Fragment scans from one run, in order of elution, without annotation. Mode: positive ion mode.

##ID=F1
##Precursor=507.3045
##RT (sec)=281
* 85.095, 3
* 87.041, 1
* 89.055, 5
* 102.063, 2
* 121.061, 3
* 122.065, 1
* 124.077, 2
* 127.144, 1
* 133.082, 9
* 147.078, 1
* 155.097, 3
* 165.088, 3
* 175.098, 1
* 177.111, 6
* 199.122, 2
* 209.115, 1
* 221.136, 3
* 227.200, 1
* 247.206, 2
* 291.234, 1
* 429.319, 12
* 430.324, 2
* 462.380, 2
* 504.294, 6
* 504.359, 5
* 504.799, 4
* 505.310, 3
* 507.304, 100
//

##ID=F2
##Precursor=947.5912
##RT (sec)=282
* 133.086, 1
* 861.486, 1
* 943.645, 2
* 944.643, 1
* 945.585, 1
* 947.589, 100
//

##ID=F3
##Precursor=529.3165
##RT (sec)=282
* 85.095, 2
* 89.054, 6
* 102.063, 2
* 121.061, 2
* 133.083, 6
* 134.087, 1
* 144.074, 1
* 155.097, 2
* 165.091, 1
* 177.110, 5
* 178.117, 1
* 199.127, 2
* 221.137, 2
* 232.130, 1
* 243.151, 1
* 247.205, 2
* 257.250, 1
* 283.175, 2
* 291.231, 3
* 451.363, 9
* 452.368, 1
* 518.829, 1
* 526.305, 5
* 526.643, 4
* 526.808, 3
* 526.979, 4
* 527.320, 4
* 529.316, 100
//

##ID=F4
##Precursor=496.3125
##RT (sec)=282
* 85.097, 36
* 89.055, 80
* 102.063, 23
* 133.083, 100
* 144.077, 37
* 147.079, 21
* 153.125, 17
* 165.088, 28
* 166.093, 17
* 175.094, 24
* 177.112, 48
* 188.103, 78
* 209.120, 23
* 210.118, 23
* 221.137, 29
* 243.151, 16
* 247.202, 48
* 254.143, 16
* 276.153, 18
* 291.231, 24
* 311.196, 27
* 407.198, 27
* 408.217, 18
* 433.242, 22
* 451.233, 19
* 481.369, 16
* 493.280, 55
* 496.312, 34
//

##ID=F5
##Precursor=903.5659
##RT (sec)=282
* 899.613, 2
* 900.616, 1
* 901.557, 1
* 901.597, 1
* 903.563, 100
//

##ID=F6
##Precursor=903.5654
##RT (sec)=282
* 899.610, 2
* 900.610, 1
* 901.537, 1
* 901.607, 1
* 903.564, 100
//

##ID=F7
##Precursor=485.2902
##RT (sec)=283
* 85.097, 2
* 89.055, 3
* 121.062, 2
* 124.078, 1
* 133.084, 9
* 144.077, 1
* 155.096, 2
* 166.090, 1
* 168.104, 1
* 177.111, 6
* 188.103, 1
* 193.114, 1
* 209.111, 2
* 210.120, 1
* 221.137, 1
* 239.153, 1
* 247.206, 1
* 291.230, 2
* 295.230, 1
* 407.346, 1
* 411.729, 1
* 482.275, 4
* 482.783, 4
* 482.957, 2
* 483.279, 3
* 483.339, 1
* 483.363, 1
* 485.291, 100
//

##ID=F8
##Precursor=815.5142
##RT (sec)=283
* 811.508, 1
* 811.562, 2
* 812.568, 1
* 813.493, 1
* 815.512, 100
//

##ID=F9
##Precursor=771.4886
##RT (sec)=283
* 133.083, 1
* 419.224, 1
* 685.377, 1
* 767.524, 1
* 768.546, 1
* 769.363, 1
* 769.471, 1
* 771.485, 100
//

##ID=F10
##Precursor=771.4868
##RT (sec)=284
* 133.083, 1
* 685.381, 1
* 767.533, 1
* 768.536, 1
* 769.362, 2
* 769.467, 1
* 769.535, 1
* 771.486, 100
//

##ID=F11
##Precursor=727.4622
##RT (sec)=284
* 133.082, 1
* 641.348, 1
* 649.442, 1
* 723.510, 1
* 725.438, 1
* 727.459, 100
//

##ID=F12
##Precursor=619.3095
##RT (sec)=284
* 89.054, 7
* 133.083, 15
* 177.110, 9
* 221.139, 2
* 247.204, 4
* 257.246, 3
* 265.165, 2
* 289.942, 2
* 291.232, 5
* 319.224, 15
* 320.228, 13
* 321.230, 2
* 331.950, 2
* 335.258, 2
* 371.225, 2
* 379.157, 3
* 393.970, 3
* 475.995, 3
* 477.988, 6
* 499.361, 2
* 539.417, 13
* 540.009, 11
* 540.418, 5
* 558.013, 4
* 617.370, 28
* 617.423, 46
* 619.309, 100
//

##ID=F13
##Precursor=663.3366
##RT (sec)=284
* 89.055, 5
* 131.068, 2
* 133.083, 8
* 165.089, 2
* 175.095, 2
* 177.111, 5
* 184.072, 10
* 221.138, 2
* 247.204, 2
* 291.231, 5
* 365.136, 8
* 365.266, 5
* 366.142, 2
* 535.311, 2
* 543.392, 2
* 583.439, 4
* 584.443, 2
* 661.397, 15
* 661.450, 35
* 663.335, 100
//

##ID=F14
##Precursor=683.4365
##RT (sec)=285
* 597.322, 1
* 600.463, 1
* 605.425, 11
* 606.425, 3
* 680.474, 1
* 681.416, 1
* 683.434, 100
//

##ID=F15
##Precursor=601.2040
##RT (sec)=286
* 89.055, 2
* 99.041, 1
* 133.081, 1
* 147.076, 1
* 155.097, 1
* 166.091, 1
* 175.094, 1
* 177.111, 2
* 221.138, 1
* 233.079, 5
* 234.081, 1
* 243.150, 1
* 261.109, 1
* 265.165, 1
* 276.153, 1
* 363.251, 1
* 365.131, 1
* 381.094, 6
* 382.105, 1
* 415.253, 1
* 479.171, 2
* 480.173, 1
* 517.380, 1
* 518.381, 1
* 597.385, 1
* 598.387, 4
* 599.363, 1
* 601.205, 100
//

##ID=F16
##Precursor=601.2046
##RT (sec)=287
* 89.055, 2
* 99.113, 1
* 133.082, 3
* 177.112, 2
* 221.134, 1
* 232.138, 1
* 233.078, 3
* 234.077, 1
* 254.154, 1
* 283.268, 1
* 297.254, 1
* 319.218, 1
* 331.236, 1
* 365.132, 1
* 381.094, 7
* 382.097, 2
* 479.167, 4
* 480.176, 1
* 597.387, 1
* 598.391, 3
* 599.359, 1
* 599.403, 1
* 601.204, 100
//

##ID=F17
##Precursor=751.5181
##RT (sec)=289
* 749.505, 6
* 751.518, 100
//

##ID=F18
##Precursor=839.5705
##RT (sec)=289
* 133.084, 1
* 177.111, 1
* 835.618, 2
* 836.622, 1
* 837.558, 2
* 839.570, 100
//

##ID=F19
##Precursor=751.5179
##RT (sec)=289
* 747.568, 1
* 748.437, 1
* 748.571, 1
* 749.502, 3
* 751.517, 100
//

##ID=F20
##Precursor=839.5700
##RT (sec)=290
* 835.619, 1
* 836.615, 1
* 837.550, 2
* 839.569, 100
//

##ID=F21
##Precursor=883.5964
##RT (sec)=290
* 879.637, 2
* 880.644, 2
* 881.574, 1
* 881.661, 1
* 883.596, 100
//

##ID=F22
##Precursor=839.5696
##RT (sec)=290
* 835.618, 1
* 836.621, 1
* 837.553, 2
* 839.570, 100
//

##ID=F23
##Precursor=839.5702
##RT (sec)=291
* 835.618, 2
* 836.620, 1
* 837.554, 3
* 839.570, 100
//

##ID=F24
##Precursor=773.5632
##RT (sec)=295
* 85.096, 6
* 89.055, 27
* 99.112, 5
* 113.129, 4
* 117.088, 10
* 127.144, 5
* 131.068, 4
* 133.083, 58
* 134.087, 6
* 161.113, 7
* 177.111, 36
* 178.115, 5
* 183.210, 15
* 221.138, 18
* 227.235, 7
* 265.166, 12
* 271.262, 18
* 309.189, 8
* 315.290, 15
* 316.293, 4
* 327.199, 3
* 353.218, 6
* 359.321, 3
* 397.244, 4
* 485.296, 4
* 591.358, 9
* 592.362, 5
* 773.562, 100
//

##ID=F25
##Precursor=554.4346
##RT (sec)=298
* 85.096, 9
* 89.055, 73
* 99.112, 8
* 113.128, 11
* 117.087, 9
* 127.145, 8
* 133.083, 100
* 134.087, 6
* 177.110, 65
* 178.114, 8
* 183.209, 17
* 221.138, 18
* 227.237, 7
* 265.166, 6
* 271.263, 19
* 272.269, 4
* 283.174, 6
* 315.289, 18
* 327.202, 8
* 371.228, 45
* 372.232, 8
* 465.377, 4
* 554.436, 33
//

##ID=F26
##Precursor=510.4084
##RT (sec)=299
* 85.096, 14
* 89.054, 77
* 90.058, 4
* 99.112, 16
* 113.129, 10
* 117.087, 5
* 127.145, 11
* 133.083, 100
* 134.086, 9
* 177.110, 50
* 178.114, 4
* 183.210, 25
* 184.212, 5
* 221.136, 16
* 227.237, 9
* 239.149, 8
* 271.263, 13
* 283.174, 8
* 315.290, 11
* 327.201, 58
* 328.205, 8
* 465.380, 7
* 510.407, 33
//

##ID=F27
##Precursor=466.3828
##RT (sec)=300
* 85.096, 20
* 89.055, 90
* 99.113, 13
* 113.128, 14
* 117.087, 5
* 127.144, 8
* 133.083, 100
* 134.086, 11
* 141.161, 6
* 177.110, 54
* 178.114, 5
* 183.209, 21
* 184.213, 5
* 195.122, 9
* 221.136, 7
* 227.235, 7
* 239.147, 7
* 271.262, 12
* 272.264, 5
* 283.175, 92
* 284.178, 15
* 315.288, 8
* 421.352, 5
* 466.382, 34
//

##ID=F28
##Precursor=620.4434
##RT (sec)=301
* 619.439, 100
* 620.442, 34
//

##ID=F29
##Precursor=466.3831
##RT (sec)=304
* 85.097, 13
* 89.055, 89
* 90.059, 8
* 99.112, 9
* 113.129, 11
* 127.145, 9
* 133.083, 100
* 134.085, 6
* 141.161, 5
* 177.110, 55
* 183.209, 15
* 195.122, 10
* 221.136, 9
* 227.237, 7
* 239.148, 8
* 271.262, 15
* 283.174, 90
* 284.180, 12
* 315.288, 6
* 466.383, 27
//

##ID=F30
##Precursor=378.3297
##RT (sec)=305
* 85.095, 6
* 89.055, 45
* 107.066, 7
* 113.128, 5
* 133.083, 38
* 151.093, 8
* 177.110, 13
* 183.210, 4
* 195.121, 100
* 196.124, 8
* 378.331, 11
//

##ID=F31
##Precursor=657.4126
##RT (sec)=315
* 89.054, 10
* 117.088, 2
* 133.082, 18
* 141.159, 1
* 163.071, 2
* 175.092, 2
* 177.110, 11
* 197.223, 2
* 221.136, 4
* 241.254, 2
* 245.226, 2
* 263.233, 2
* 283.261, 12
* 284.266, 3
* 285.277, 5
* 309.281, 2
* 310.279, 3
* 329.301, 5
* 330.312, 1
* 337.108, 2
* 371.233, 1
* 459.281, 3
* 618.557, 2
* 619.553, 1
* 654.923, 3
* 655.435, 12
* 655.498, 17
* 657.411, 100
//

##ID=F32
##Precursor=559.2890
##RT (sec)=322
* 89.053, 1
* 108.082, 2
* 115.070, 1
* 117.088, 2
* 175.128, 1
* 177.116, 1
* 249.142, 1
* 283.182, 1
* 309.282, 1
* 439.341, 1
* 440.338, 1
* 479.353, 1
* 479.392, 3
* 480.396, 1
* 556.396, 2
* 557.350, 1
* 557.406, 3
* 559.289, 100
//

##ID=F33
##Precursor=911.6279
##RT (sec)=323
* 133.083, 1
* 324.331, 1
* 325.316, 1
* 385.383, 1
* 386.380, 1
* 559.287, 3
* 560.290, 1
* 872.036, 1
* 907.561, 2
* 907.625, 2
* 907.678, 4
* 908.034, 1
* 908.543, 1
* 908.618, 2
* 908.678, 2
* 909.578, 1
* 909.625, 1
* 911.627, 100
//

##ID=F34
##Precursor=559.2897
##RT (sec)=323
* 89.056, 4
* 99.075, 1
* 108.080, 2
* 115.076, 1
* 117.085, 1
* 125.128, 1
* 127.143, 1
* 133.081, 4
* 177.168, 1
* 197.223, 1
* 199.135, 1
* 233.078, 2
* 269.144, 1
* 277.214, 1
* 283.173, 3
* 285.277, 1
* 348.258, 1
* 439.338, 2
* 449.215, 1
* 479.393, 11
* 480.402, 4
* 481.412, 1
* 497.404, 1
* 523.486, 1
* 542.400, 1
* 556.387, 1
* 557.371, 2
* 559.288, 100
//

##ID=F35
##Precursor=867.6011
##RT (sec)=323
* 551.318, 3
* 552.324, 1
* 559.290, 2
* 863.636, 2
* 864.507, 1
* 864.595, 1
* 864.680, 1
* 865.526, 1
* 865.602, 1
* 865.643, 1
* 867.600, 100
//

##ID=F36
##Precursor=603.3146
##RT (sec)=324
* 81.025, 2
* 117.087, 2
* 157.102, 1
* 175.130, 2
* 186.124, 2
* 215.145, 1
* 233.172, 1
* 244.163, 1
* 291.215, 1
* 365.144, 1
* 429.288, 1
* 483.368, 2
* 484.369, 1
* 487.317, 1
* 505.338, 1
* 523.361, 1
* 523.427, 1
* 563.373, 1
* 600.420, 1
* 601.193, 1
* 601.303, 1
* 601.398, 4
* 601.487, 1
* 603.315, 100
//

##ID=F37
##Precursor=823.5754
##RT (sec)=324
* 133.083, 1
* 819.499, 1
* 819.602, 1
* 820.569, 1
* 820.617, 1
* 823.575, 100
//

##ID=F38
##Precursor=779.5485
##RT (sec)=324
* 775.466, 1
* 775.538, 1
* 775.589, 1
* 776.473, 1
* 776.528, 1
* 776.592, 1
* 777.495, 1
* 779.548, 100
//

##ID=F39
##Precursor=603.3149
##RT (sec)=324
* 81.026, 1
* 89.055, 1
* 99.077, 1
* 117.089, 3
* 133.088, 1
* 175.129, 2
* 186.123, 6
* 215.142, 4
* 233.167, 2
* 244.169, 1
* 255.153, 1
* 273.190, 1
* 291.215, 1
* 302.210, 1
* 365.140, 1
* 389.250, 1
* 447.299, 1
* 483.369, 2
* 484.376, 1
* 506.341, 1
* 523.370, 1
* 523.420, 3
* 524.426, 1
* 563.378, 2
* 600.371, 1
* 601.315, 2
* 601.424, 3
* 603.315, 100
//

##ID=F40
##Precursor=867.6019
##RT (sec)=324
* 283.185, 1
* 331.186, 1
* 358.678, 1
* 378.868, 1
* 422.193, 1
* 489.385, 1
* 511.283, 1
* 513.364, 1
* 516.471, 1
* 551.322, 4
* 552.326, 2
* 559.283, 3
* 779.551, 1
* 780.575, 1
* 804.476, 1
* 815.454, 1
* 821.939, 1
* 846.186, 1
* 863.441, 1
* 863.532, 3
* 863.595, 6
* 864.047, 1
* 864.532, 4
* 864.609, 5
* 865.453, 1
* 865.537, 3
* 865.612, 2
* 867.600, 100
//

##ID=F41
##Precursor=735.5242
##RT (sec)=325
* 732.557, 1
* 735.523, 100
//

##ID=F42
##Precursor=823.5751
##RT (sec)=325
* 89.052, 1
* 133.083, 1
* 309.281, 1
* 363.207, 1
* 451.233, 1
* 459.293, 1
* 590.336, 1
* 819.483, 2
* 819.575, 4
* 820.572, 3
* 821.404, 1
* 821.488, 1
* 821.537, 2
* 821.585, 1
* 821.717, 1
* 822.034, 1
* 823.575, 100
//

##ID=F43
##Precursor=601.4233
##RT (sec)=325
* 81.026, 23
* 89.055, 12
* 99.076, 17
* 117.087, 83
* 133.081, 16
* 157.099, 34
* 175.132, 25
* 177.109, 17
* 186.122, 100
* 206.140, 13
* 215.145, 50
* 233.175, 23
* 244.163, 23
* 273.183, 23
* 291.217, 18
* 327.199, 13
* 365.130, 13
* 389.253, 15
* 447.296, 16
* 448.292, 17
* 483.358, 12
* 505.336, 12
* 523.419, 56
* 524.423, 12
* 563.377, 11
* 564.375, 14
* 598.391, 12
* 599.428, 32
//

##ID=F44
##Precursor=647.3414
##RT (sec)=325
* 177.107, 1
* 281.132, 1
* 287.142, 1
* 299.059, 1
* 311.296, 1
* 325.203, 1
* 337.104, 5
* 338.106, 1
* 414.213, 1
* 527.389, 3
* 528.396, 1
* 567.371, 1
* 567.433, 1
* 644.425, 1
* 644.454, 1
* 645.452, 2
* 647.341, 100
//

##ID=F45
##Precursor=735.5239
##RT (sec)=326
* 735.395, 3
* 735.523, 100
//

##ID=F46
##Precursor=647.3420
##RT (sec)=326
* 337.106, 2
* 527.391, 3
* 528.398, 1
* 567.382, 1
* 567.448, 1
* 645.432, 1
* 647.342, 100
//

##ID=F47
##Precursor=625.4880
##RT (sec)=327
* 89.055, 4
* 133.083, 6
* 177.110, 5
* 540.005, 6
* 545.402, 33
* 546.406, 11
* 622.029, 100
* 623.032, 25
* 625.490, 6
//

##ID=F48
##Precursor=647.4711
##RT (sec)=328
* 337.105, 1
* 527.392, 1
* 567.446, 1
* 647.471, 100
//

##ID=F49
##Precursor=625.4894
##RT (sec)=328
* 133.083, 5
* 177.110, 4
* 540.005, 4
* 545.403, 32
* 546.406, 11
* 622.028, 100
* 623.032, 25
* 625.486, 6
//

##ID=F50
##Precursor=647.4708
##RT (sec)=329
* 89.055, 1
* 117.087, 1
* 133.082, 2
* 177.109, 1
* 241.253, 1
* 337.105, 4
* 338.108, 1
* 371.221, 1
* 527.390, 1
* 567.447, 3
* 568.453, 1
* 644.386, 1
* 644.474, 2
* 645.388, 1
* 645.442, 1
* 645.482, 1
* 647.470, 100
//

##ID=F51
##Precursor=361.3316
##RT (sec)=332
* 85.096, 17
* 89.055, 60
* 99.110, 9
* 107.067, 6
* 133.083, 13
* 151.094, 100
* 152.095, 5
* 227.135, 4
* 251.047, 4
* 324.313, 4
* 361.336, 13
//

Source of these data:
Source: Homo sapiens
Mass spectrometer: maXis
Run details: material: skin; clinical group: healthy
Dataset: DrugMetabolism
